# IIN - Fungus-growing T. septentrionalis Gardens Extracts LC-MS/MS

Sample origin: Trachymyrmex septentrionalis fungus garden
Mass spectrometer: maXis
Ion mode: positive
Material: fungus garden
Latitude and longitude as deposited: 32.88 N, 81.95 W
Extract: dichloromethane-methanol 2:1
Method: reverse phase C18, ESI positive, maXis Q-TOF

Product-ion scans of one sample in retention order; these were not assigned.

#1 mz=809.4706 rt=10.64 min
big peaks (>30%): 809.4653. mid-size peaks (5-30%): 198.9755	277.1420	289.1794	339.1339	469.3602	597.4220	676.5274	807.4906	807.6185.

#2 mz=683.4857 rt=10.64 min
big peaks (>30%): 615.4843	615.5366	616.5210. mid-size peaks (5-30%): 115.0903	173.0683	356.0975	613.5070	616.4772	639.3989	680.6167.

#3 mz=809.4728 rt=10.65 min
big peaks (>30%): 809.4697. mid-size peaks (5-30%): 168.1535	805.5129	806.5374	807.4487	807.5710	807.6133. small peaks (<5%): 163.1228	745.7018	757.5431.

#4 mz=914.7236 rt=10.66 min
big peaks (>30%): 307.2625	309.2766. mid-size peaks (5-30%): 293.1734	308.2642	310.2818	391.2979	579.2583. small peaks (<5%): 233.1828	263.0670	912.6902.

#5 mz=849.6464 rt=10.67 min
big peaks (>30%): 849.6573. mid-size peaks (5-30%): 683.4253. small peaks (<5%): 153.1527	167.9475	233.0205	233.0771	283.2649	479.2172	779.5081	788.5065.

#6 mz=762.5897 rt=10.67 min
big peaks (>30%): 606.4788	650.4651	762.5998. mid-size peaks (5-30%): 195.0029	216.1367	219.0909	336.2103	349.2375	651.4655	759.4343.

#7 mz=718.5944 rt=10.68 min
big peaks (>30%): 718.6016. mid-size peaks (5-30%): 177.1628	203.1792	317.2070	427.3445	495.2394	647.5730	648.5546	716.5170	716.5830.

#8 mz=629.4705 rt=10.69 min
big peaks (>30%): 489.3045	629.4626. mid-size peaks (5-30%): 177.0015	265.1954	293.0887	349.1563	350.1496	374.9231	627.3987	627.5756.

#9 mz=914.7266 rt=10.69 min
big peaks (>30%): 307.2609	309.2802. mid-size peaks (5-30%): 101.0736	111.1199	243.2070	299.1266	310.2791	580.2686	639.3004	802.5485.

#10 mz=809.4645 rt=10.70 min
big peaks (>30%): 809.4630. small peaks (<5%): 125.1337	198.9748	327.2204	335.1541	398.2222	641.5181	719.2601	805.5187	806.6219.

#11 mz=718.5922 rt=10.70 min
big peaks (>30%): 137.0684	255.9159	262.1915	353.0322	357.1989	387.0943	391.3275	648.5412	715.5507	716.5959.

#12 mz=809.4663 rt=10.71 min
big peaks (>30%): 809.4713. small peaks (<5%): 198.9731	283.2354	311.3045	744.5929	753.5526	806.5731	806.6298	806.6960	807.6584.

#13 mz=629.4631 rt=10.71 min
big peaks (>30%): 489.3079	629.4679. mid-size peaks (5-30%): 293.0898	294.0949	300.0630	312.1107	490.2961	492.3165	547.0042	572.3604.

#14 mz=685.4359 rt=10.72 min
big peaks (>30%): 137.0667	683.4365	685.4403. mid-size peaks (5-30%): 120.0774	137.0950	189.1506	302.0593	361.0329	573.4845	616.4944.

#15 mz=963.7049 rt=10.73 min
big peaks (>30%): 963.7074. mid-size peaks (5-30%): 307.2506	809.4772	961.6939. small peaks (<5%): 309.2800	349.2340	398.9813	449.3407	825.0206	961.7942.

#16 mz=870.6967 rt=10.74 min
big peaks (>30%): 307.2624	309.2763	867.6786. mid-size peaks (5-30%): 308.2442	310.2779	809.4595	811.4953	866.6746	868.6332	868.6862.

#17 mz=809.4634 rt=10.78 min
big peaks (>30%): 809.4668. small peaks (<5%): 147.1263	309.2818	676.5869	677.5729	738.3818	805.4927	805.6182	806.6226	807.6081.

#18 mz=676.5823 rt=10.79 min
big peaks (>30%): 676.5776. small peaks (<5%): 112.1157	164.9198	259.2229	265.1864	364.2238	379.3138	396.3612	425.1852	673.6529.

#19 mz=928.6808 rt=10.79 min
big peaks (>30%): 925.6900	928.6821. mid-size peaks (5-30%): 283.0875	316.1543	861.6436	868.6894	924.8014	925.7953	926.6888	926.7801.

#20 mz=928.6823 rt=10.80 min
big peaks (>30%): 928.6712. mid-size peaks (5-30%): 362.1629	380.1645	861.6431	861.6904	862.6534	868.6516	925.6988	926.6868	926.7275.

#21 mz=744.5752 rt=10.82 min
big peaks (>30%): 676.5857	677.5858. mid-size peaks (5-30%): 195.0038	237.2188	577.4653	678.5861	698.5785	741.5746. small peaks (<5%): 197.0104	549.4678.

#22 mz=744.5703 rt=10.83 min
big peaks (>30%): 676.5803	677.5823. mid-size peaks (5-30%): 137.0756	163.1527	194.9972	325.2436	432.2193	578.4493	676.4891	678.5856.

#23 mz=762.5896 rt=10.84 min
big peaks (>30%): 762.5916. mid-size peaks (5-30%): 335.1343	538.3503	539.3567	603.5620	624.3740	650.4583	658.4731	759.5466	759.5849.

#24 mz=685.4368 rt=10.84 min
big peaks (>30%): 685.4333. mid-size peaks (5-30%): 137.0679	195.1002	341.0124	359.0269	522.4337	573.4791	591.4006	615.4940	683.4374.

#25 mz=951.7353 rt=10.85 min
big peaks (>30%): 323.1151	335.2287	362.1531	363.1665	380.1689	520.3015	601.1592	677.1660	948.7289	949.7166.

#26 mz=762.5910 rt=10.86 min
big peaks (>30%): 762.5825. mid-size peaks (5-30%): 278.1427	285.2664	362.1895	446.2579	561.3867	589.5319	631.5193	640.0889	650.4635.

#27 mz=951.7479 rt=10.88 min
big peaks (>30%): 362.1566	601.1491	602.1596	677.1689	948.7224	949.7189. mid-size peaks (5-30%): 380.1790	645.1420	645.1804	879.7454.

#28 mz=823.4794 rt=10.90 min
big peaks (>30%): 823.4778. mid-size peaks (5-30%): 198.9515	289.0850	309.2766	443.3257	480.2987	541.3571	551.4892	628.6003	820.0828.

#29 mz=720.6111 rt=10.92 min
big peaks (>30%): 720.6133. mid-size peaks (5-30%): 120.9608	133.0944	537.3068	658.5632	659.5756	677.4597	717.3536	717.5762	718.6630.

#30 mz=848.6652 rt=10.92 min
big peaks (>30%): 848.6543. mid-size peaks (5-30%): 125.1039	369.2291	685.4285	693.7200	709.5585	743.0517	751.6009	845.6014	846.6459.

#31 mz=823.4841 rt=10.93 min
big peaks (>30%): 823.4890. mid-size peaks (5-30%): 265.0919	742.9697	795.7189. small peaks (<5%): 198.9726	451.3729	585.4835	720.4938	755.5062	820.6473.

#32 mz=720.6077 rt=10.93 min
big peaks (>30%): 717.5602	718.5736	720.6102. mid-size peaks (5-30%): 220.1198	257.0858	338.2723	349.2861	409.3578	677.4569	718.6211.

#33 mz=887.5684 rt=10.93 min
big peaks (>30%): 887.5704. mid-size peaks (5-30%): 135.0772	135.1088	253.1517	593.2675	651.0524	823.4938	884.6558	884.7335	885.6363.

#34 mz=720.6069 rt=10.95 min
big peaks (>30%): 720.6159. mid-size peaks (5-30%): 175.1503	375.7841	435.3172	537.3083	625.4958	717.4871	717.5426	717.5726	718.5657.

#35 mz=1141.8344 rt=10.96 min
big peaks (>30%): 1141.8365. mid-size peaks (5-30%): 209.0005	261.0726	261.1334	284.9899	291.2703	309.2807	619.2952	793.4842	1073.6581.

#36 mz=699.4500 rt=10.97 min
big peaks (>30%): 699.4474. mid-size peaks (5-30%): 251.2326	255.2128	325.2137	373.1970	379.2720	468.2436	490.4370	696.1614	697.4352.

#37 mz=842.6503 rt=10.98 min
big peaks (>30%): 842.6525. mid-size peaks (5-30%): 135.1119	281.1506	304.9161	349.2085	569.2192	697.4321	710.5618	839.5878	840.6642.

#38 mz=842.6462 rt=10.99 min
big peaks (>30%): 842.6533. mid-size peaks (5-30%): 215.1945	217.1232	232.1671	336.2471	707.5104	730.5347	731.5198	839.6122	840.6256.

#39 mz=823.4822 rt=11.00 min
big peaks (>30%): 823.4785. small peaks (<5%): 192.0665	250.0123	275.1537	340.1397	369.2058	372.2459	606.4723	820.6345	821.5743.

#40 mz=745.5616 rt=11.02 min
big peaks (>30%): 195.0066	743.5768	745.5602. mid-size peaks (5-30%): 130.1608	131.0804	525.4714	633.4394	676.5912	677.5884	706.5706.

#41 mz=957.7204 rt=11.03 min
big peaks (>30%): 957.7222. mid-size peaks (5-30%): 260.2073	285.2590	823.4636	824.4760	873.6061	953.7309	954.7847	955.7088	955.7700.

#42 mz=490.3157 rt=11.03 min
big peaks (>30%): 167.9920	490.3198. mid-size peaks (5-30%): 143.0799	168.9992	225.2369	406.3458	473.3084	488.4209. small peaks (<5%): 118.9490	421.3525.

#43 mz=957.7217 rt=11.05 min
big peaks (>30%): 957.7224. mid-size peaks (5-30%): 218.1009	226.9508	231.2016	283.2672	720.5413	754.6946	823.4753	888.6572	955.7719.

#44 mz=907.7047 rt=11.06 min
big peaks (>30%): 907.7050. mid-size peaks (5-30%): 318.3498	505.3982	611.4547	612.3406	613.4667	649.4399	872.5996	904.7274	905.6743.

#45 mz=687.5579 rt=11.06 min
big peaks (>30%): 137.0686	685.4488	687.5532. mid-size peaks (5-30%): 205.0049	233.2320	279.0797	323.1499	575.8032	669.5694	685.5531.

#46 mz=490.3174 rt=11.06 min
big peaks (>30%): 167.9920	490.3153. mid-size peaks (5-30%): 168.0291	168.9945	169.9877	250.2199	333.1219	357.7645	406.3591	457.3427.

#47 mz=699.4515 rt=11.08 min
big peaks (>30%): 699.4529. mid-size peaks (5-30%): 151.0880	312.2863	497.2630	659.4448	661.4368	695.7325	696.5753	697.3905	697.4489.

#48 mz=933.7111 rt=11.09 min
big peaks (>30%): 931.7057	933.7098. mid-size peaks (5-30%): 219.2118	317.2066	637.4813	638.4862	651.4604	652.4655	822.2581	850.6881.

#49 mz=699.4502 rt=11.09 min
big peaks (>30%): 699.4451. mid-size peaks (5-30%): 127.9550	629.4904	697.4546. small peaks (<5%): 132.0847	143.0822	151.0804	383.3368	627.5338	656.9910.

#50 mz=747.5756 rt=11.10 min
big peaks (>30%): 747.5696. mid-size peaks (5-30%): 195.0046	635.4421	745.5475	745.5914. small peaks (<5%): 279.1247	447.0125	635.4735	636.4511	744.5732.

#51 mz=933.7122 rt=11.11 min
big peaks (>30%): 933.7109. mid-size peaks (5-30%): 151.1363	153.1297	173.0605	190.1727	319.2321	651.4559	877.6995	929.7034	931.6932.

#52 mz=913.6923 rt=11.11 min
big peaks (>30%): 913.6832. mid-size peaks (5-30%): 284.2644	909.7090	911.6642	911.7180. small peaks (<5%): 283.2626	598.4959	770.5602	842.6406	910.5554.

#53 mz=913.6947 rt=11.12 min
big peaks (>30%): 913.6926. mid-size peaks (5-30%): 842.6454	909.7090	910.7264	911.6647	911.7167. small peaks (<5%): 283.2574	637.4941	848.6339	909.5492.

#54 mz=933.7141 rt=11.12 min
big peaks (>30%): 931.7000	933.7104. mid-size peaks (5-30%): 283.2637	317.2049	635.4689	637.4830	867.6555	929.6912	929.7317	930.7357.

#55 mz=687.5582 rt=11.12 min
big peaks (>30%): 137.0690	687.5611. mid-size peaks (5-30%): 180.0936	279.0760	573.4832	601.5444	617.5121	643.4882	670.5314	685.4406.

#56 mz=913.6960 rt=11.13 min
big peaks (>30%): 913.6898. mid-size peaks (5-30%): 283.2603	284.2624	525.4720	804.4169	843.7053	909.7077	910.7197	911.6887	911.7598.

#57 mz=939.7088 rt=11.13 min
big peaks (>30%): 939.7159. mid-size peaks (5-30%): 935.7084	936.7704	937.7465. small peaks (<5%): 112.0739	133.1053	210.1214	320.2349	335.2576	936.7243.

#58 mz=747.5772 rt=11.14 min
big peaks (>30%): 745.5612	747.5823. mid-size peaks (5-30%): 140.0777	194.9973	265.2697	463.2244	521.3141	633.4313	634.4575	635.4806.

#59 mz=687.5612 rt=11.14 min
big peaks (>30%): 137.0684	391.2848	687.5618. mid-size peaks (5-30%): 323.1329	373.2751	391.3285	505.3443	617.5172	618.5084	685.5845.

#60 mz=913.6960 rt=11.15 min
big peaks (>30%): 911.6733	913.6930. mid-size peaks (5-30%): 247.2428	403.2193	633.4465	779.4860	909.7110	910.5849	910.6873	911.7397.
